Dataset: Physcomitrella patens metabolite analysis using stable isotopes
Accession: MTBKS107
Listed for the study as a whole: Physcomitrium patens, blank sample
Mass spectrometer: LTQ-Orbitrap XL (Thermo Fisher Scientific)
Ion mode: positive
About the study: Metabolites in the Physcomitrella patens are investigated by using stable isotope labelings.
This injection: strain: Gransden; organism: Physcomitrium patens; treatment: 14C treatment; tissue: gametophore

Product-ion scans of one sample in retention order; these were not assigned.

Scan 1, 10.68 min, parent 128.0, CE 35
74.2(271) 84.0(10000) 102.1(400) 112.0(1187)

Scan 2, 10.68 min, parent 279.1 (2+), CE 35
84.1(540) 130.1(5669) 131.1(1578) 149.1(762) 201.0(388) 204.9(1129) 214.3(333) 232.5(323) 241.4(942) 247.4(3542) 248.2(836) 255.9(502) 261.0(1198) 270.5(10000) 271.1(2839) 298.0(4648) 299.1(2087) 300.2(509) 427.1(1918) 428.1(2322) 429.2(737) 494.1(338)

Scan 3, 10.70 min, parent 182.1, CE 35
136.1(2734) 137.1(1290) 139.1(111) 140.1(129) 142.0(1698) 154.2(120) 163.2(194) 165.0(10000) 166.1(4570)

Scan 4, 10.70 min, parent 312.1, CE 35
117.0(352) 135.0(7349) 197.0(249) 199.1(114) 250.4(163) 253.2(202) 254.2(264) 255.3(245) 265.2(116) 268.2(126) 269.4(126) 273.0(295) 278.2(423) 278.9(1147) 286.0(321) 295.6(748) 296.8(10000)

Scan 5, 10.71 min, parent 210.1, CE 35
146.1(180) 175.0(616) 182.1(128) 192.9(10000) 194.0(239)

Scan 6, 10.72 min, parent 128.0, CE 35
74.2(187) 84.0(10000) 85.0(110) 102.0(379) 112.0(1066)

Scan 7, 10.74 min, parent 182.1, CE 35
136.1(2827) 137.1(1193) 141.9(1312) 163.1(193) 165.1(10000) 166.1(4614)

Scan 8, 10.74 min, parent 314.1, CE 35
117.1(674) 135.1(9077) 151.9(113) 197.2(117) 198.3(237) 253.4(161) 254.4(263) 273.1(105) 278.1(528) 279.0(1616) 286.1(143) 295.0(143) 295.8(2028) 296.7(10000)

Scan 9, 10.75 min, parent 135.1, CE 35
61.1(123) 71.0(4607) 73.2(157) 79.0(287) 88.4(367) 89.1(2346) 92.3(355) 93.2(1688) 107.1(6475) 113.8(119) 114.6(219) 117.0(10000) 118.1(283) 119.1(285) 125.9(206) 135.0(134)

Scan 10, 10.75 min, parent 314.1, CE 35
117.1(760) 135.0(10000) 136.0(1812) 183.1(166) 250.5(189) 251.6(131) 254.1(204) 255.3(380) 269.2(515) 271.2(254) 272.0(129) 273.4(310) 274.1(464) 278.7(362) 279.9(2317) 285.0(223) 287.2(223) 291.9(157) 296.4(1207) 297.2(3723) 297.9(9268) 306.7(435)

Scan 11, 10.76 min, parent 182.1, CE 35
137.1(495) 138.2(2177) 142.0(132) 143.1(313) 167.0(10000)

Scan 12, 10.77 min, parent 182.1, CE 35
136.1(2957) 137.1(1205) 142.0(1056) 163.0(149) 165.0(10000) 166.0(4438)

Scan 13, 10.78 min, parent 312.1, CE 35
117.0(594) 135.0(8618) 254.3(125) 255.3(100) 278.2(490) 279.0(1342) 286.1(122) 295.1(294) 296.6(10000)

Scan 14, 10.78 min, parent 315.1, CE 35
117.0(612) 118.1(125) 135.0(6611) 136.1(1295) 251.0(220) 255.3(217) 265.8(138) 269.2(352) 270.5(189) 274.0(209) 279.1(478) 280.0(1411) 286.9(184) 296.1(285) 297.6(10000) 305.9(141)

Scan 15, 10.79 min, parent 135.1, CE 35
71.0(4548) 79.1(280) 88.3(491) 89.1(1733) 93.1(1031) 107.1(3997) 114.4(126) 117.1(10000) 120.9(106) 125.9(124)

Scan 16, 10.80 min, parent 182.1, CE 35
137.2(679) 138.1(2020) 142.1(107) 143.0(217) 167.0(10000)

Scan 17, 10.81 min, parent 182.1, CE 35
136.1(2908) 137.2(1113) 142.0(839) 163.1(153) 165.1(10000) 166.1(4348)

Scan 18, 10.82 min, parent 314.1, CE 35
117.1(693) 135.0(8306) 255.2(101) 272.9(131) 278.1(401) 278.9(1545) 286.0(163) 294.0(100) 295.3(384) 296.6(10000) 304.8(101)

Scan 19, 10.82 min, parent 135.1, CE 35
71.0(4375) 73.1(181) 79.0(201) 88.4(317) 89.0(1628) 93.1(1149) 107.0(3918) 114.4(149) 117.0(10000) 118.2(100) 119.2(196) 123.5(165) 126.3(107)

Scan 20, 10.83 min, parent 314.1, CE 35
117.1(573) 135.0(6675) 136.1(920) 251.1(122) 255.3(316) 269.0(327) 271.1(134) 273.7(187) 279.2(599) 280.0(1378) 296.2(336) 297.7(10000) 306.1(146)

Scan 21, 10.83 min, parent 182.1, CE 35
137.1(643) 138.1(1992) 141.9(102) 143.0(185) 156.0(102) 167.0(10000)

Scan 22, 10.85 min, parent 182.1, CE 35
136.1(2900) 137.1(1149) 141.9(803) 165.1(10000) 166.1(4382)

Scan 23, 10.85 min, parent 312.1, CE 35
117.0(626) 135.0(9409) 254.2(203) 272.9(122) 277.7(219) 278.7(1760) 286.1(102) 295.2(588) 295.9(895) 296.7(10000)

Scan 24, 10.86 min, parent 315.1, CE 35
117.1(483) 135.0(6685) 136.2(1095) 182.9(127) 250.6(156) 255.3(198) 269.1(352) 273.8(360) 279.2(759) 279.9(1096) 294.7(105) 296.3(371) 297.7(10000) 306.1(214)

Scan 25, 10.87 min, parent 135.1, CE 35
71.1(4795) 73.1(101) 79.1(147) 89.0(2306) 93.0(1709) 107.1(4968) 114.3(224) 117.0(10000) 119.2(118) 126.0(127)

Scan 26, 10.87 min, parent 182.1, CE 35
137.2(619) 138.2(1887) 143.0(152) 167.1(10000)

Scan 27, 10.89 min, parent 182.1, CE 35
136.1(2788) 137.1(1188) 142.0(740) 163.0(118) 165.0(10000) 166.0(4609)

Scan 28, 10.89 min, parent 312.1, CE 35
117.1(627) 135.0(8818) 250.0(138) 254.2(214) 268.0(121) 273.1(231) 278.2(648) 279.0(1716) 286.1(174) 294.3(114) 295.5(662) 296.6(10000)

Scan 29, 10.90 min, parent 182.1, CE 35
137.2(569) 138.1(1997) 143.1(160) 167.0(10000)

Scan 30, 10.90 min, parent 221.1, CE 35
117.1(282) 175.1(10000) 203.1(537) 204.1(593)

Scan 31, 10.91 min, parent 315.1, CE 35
117.0(349) 135.0(6733) 136.1(1225) 167.2(120) 198.4(121) 199.2(160) 250.9(235) 255.5(188) 256.4(271) 269.1(558) 270.5(129) 271.1(278) 273.4(182) 274.1(213) 279.2(422) 280.0(1318) 287.1(132) 291.7(169) 296.2(465) 296.9(895) 297.7(10000) 305.4(153)

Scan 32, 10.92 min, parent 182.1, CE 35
136.1(2732) 137.2(1203) 141.9(756) 165.1(10000) 166.0(4321)

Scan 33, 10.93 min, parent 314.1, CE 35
114.2(116) 117.1(602) 135.1(8081) 253.4(107) 254.4(214) 255.4(200) 268.1(139) 270.2(114) 273.0(160) 277.0(129) 278.3(720) 279.0(1584) 286.0(340) 293.5(112) 294.9(200) 295.7(435) 296.6(10000) 305.7(101)

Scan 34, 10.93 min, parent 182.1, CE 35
137.1(577) 138.2(2101) 143.0(182) 167.0(10000)

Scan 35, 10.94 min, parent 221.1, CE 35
117.0(217) 175.1(10000) 203.1(505) 204.1(515)

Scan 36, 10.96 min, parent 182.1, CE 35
136.1(2827) 137.1(1166) 142.0(695) 165.0(10000) 166.1(4460)

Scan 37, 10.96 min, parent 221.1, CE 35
117.0(192) 175.1(10000) 203.1(546) 204.1(539)

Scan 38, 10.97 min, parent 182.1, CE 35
137.1(546) 138.2(2122) 143.0(151) 167.0(10000)

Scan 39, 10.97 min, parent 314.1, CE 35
117.1(432) 135.1(6958) 181.4(144) 198.5(120) 199.4(113) 224.0(123) 226.1(116) 250.0(243) 253.2(180) 254.3(462) 255.3(273) 268.3(100) 269.2(352) 270.1(176) 272.8(470) 278.2(878) 279.0(1394) 286.2(309) 293.2(148) 295.5(1188) 296.6(10000) 305.4(179)

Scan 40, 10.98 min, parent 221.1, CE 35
152.1(159) 175.3(1505) 176.1(10000) 204.1(684) 205.1(660)

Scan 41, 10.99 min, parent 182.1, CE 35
136.1(2786) 137.1(1061) 141.9(609) 165.1(10000) 166.1(4524)

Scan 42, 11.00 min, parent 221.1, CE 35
117.1(135) 175.1(10000) 203.1(523) 204.1(600)

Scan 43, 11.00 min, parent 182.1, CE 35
137.2(535) 138.1(1450) 143.1(127) 167.1(10000)

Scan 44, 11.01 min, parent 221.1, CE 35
152.2(134) 175.3(1675) 176.1(10000) 204.2(762) 205.0(626)

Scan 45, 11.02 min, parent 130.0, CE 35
74.2(136) 84.0(10000) 102.0(321) 112.0(290)

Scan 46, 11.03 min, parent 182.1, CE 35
136.1(2747) 137.1(1165) 142.0(519) 165.0(10000) 166.1(4397)

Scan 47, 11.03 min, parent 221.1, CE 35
175.1(10000) 203.1(338) 204.2(439)

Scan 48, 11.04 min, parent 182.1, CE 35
137.2(471) 138.1(1444) 143.1(106) 167.1(10000)

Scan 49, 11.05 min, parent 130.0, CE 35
74.1(121) 84.0(10000) 102.1(285) 112.0(246)

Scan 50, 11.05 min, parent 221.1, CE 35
152.1(127) 175.1(1201) 176.0(10000) 204.1(583) 205.1(611)

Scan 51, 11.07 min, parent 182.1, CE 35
136.1(2861) 137.1(1187) 142.0(666) 165.0(10000) 166.1(5054)

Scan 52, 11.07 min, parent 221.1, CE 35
175.1(10000) 203.1(445) 204.2(500)

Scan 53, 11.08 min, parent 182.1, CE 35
137.1(578) 138.1(1964) 143.1(132) 167.1(10000)

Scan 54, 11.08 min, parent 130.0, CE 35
84.0(10000) 102.1(249) 111.9(193)

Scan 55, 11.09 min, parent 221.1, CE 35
152.1(138) 175.2(1506) 176.1(10000) 204.2(636) 205.2(710)

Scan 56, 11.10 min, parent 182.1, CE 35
136.1(2922) 137.1(1137) 142.0(634) 165.0(10000) 166.1(4927)

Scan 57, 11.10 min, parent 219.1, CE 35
175.1(10000) 203.1(431) 204.1(421)

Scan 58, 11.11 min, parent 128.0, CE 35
84.0(10000) 102.1(278) 112.0(169)

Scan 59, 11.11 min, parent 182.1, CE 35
137.2(602) 138.1(1959) 143.0(172) 167.1(10000)

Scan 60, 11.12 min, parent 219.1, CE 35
175.1(1078) 176.1(10000) 204.1(560) 205.1(536)

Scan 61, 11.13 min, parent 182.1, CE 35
136.1(2725) 137.1(1115) 142.0(562) 165.1(10000) 166.0(4238)

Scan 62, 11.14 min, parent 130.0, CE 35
84.0(10000) 102.1(245)

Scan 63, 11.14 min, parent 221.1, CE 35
175.1(10000) 203.2(419) 204.1(418)
